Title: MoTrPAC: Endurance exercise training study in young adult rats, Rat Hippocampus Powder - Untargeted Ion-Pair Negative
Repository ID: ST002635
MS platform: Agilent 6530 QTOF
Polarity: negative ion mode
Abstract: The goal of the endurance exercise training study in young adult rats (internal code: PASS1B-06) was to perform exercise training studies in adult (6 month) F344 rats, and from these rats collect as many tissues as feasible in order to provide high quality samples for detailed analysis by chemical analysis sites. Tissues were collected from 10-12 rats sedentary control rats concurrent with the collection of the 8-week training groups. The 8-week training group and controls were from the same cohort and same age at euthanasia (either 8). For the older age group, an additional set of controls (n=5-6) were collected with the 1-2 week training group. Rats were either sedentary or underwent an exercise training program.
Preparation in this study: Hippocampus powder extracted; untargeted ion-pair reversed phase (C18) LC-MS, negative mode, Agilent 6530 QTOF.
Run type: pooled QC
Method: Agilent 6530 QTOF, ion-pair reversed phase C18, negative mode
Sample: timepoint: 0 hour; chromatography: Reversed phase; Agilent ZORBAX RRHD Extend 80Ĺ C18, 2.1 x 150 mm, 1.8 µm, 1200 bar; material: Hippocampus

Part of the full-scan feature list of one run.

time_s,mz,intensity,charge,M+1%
357,196.895,1.7e3,-,-
358,730.181,3.0e3,-,-
358,1040.037,2.5e3,-,-
358,680.043,1.5e3,-,-
358,298.024,1.4e3,-,-
358,1055.896,1.1e3,-,-
358,179.997,1.1e3,-,-
358,746.173,9.3e2,-,-
359,582.069,2.9e3,-,-
359,96.970,2.5e3,-,-
359,526.823,2.0e3,-,-
359,800.005,1.9e3,-,-
359,242.034,1.5e3,-,-
359,618.162,1.5e3,-,-
359,848.754,1.1e3,-,-
359,390.900,1.1e3,-,-
359,78.960,9.9e2,-,-
359,428.847,9.6e2,-,-
359,412.884,9.2e2,-,-
359,897.981,8.5e2,-,-
360,630.818,2.7e3,-,-
360,744.760,2.6e3,-,-
360,532.842,2.3e3,-,-
360,842.736,1.7e3,-,-
360,624.799,1.7e3,-,-
360,155.866,1.6e3,-,-
360,646.783,1.6e3,-,-
360,176.936,1.5e3,-,-
360,314.905,1.3e3,-,-
360,919.964,1.3e3,-,-
360,836.097,1.2e3,-,-
360,750.776,1.2e3,-,-
360,864.720,1.2e3,-,-
360,702.027,1.2e3,-,-
360,434.864,1.0e3,-,-
360,766.740,7.9e2,-,-
361,132.901,2.4e3,-,-
361,456.011,2.2e3,1,39
361,652.800,1.6e3,-,-
361,137.892,1.5e3,-,-
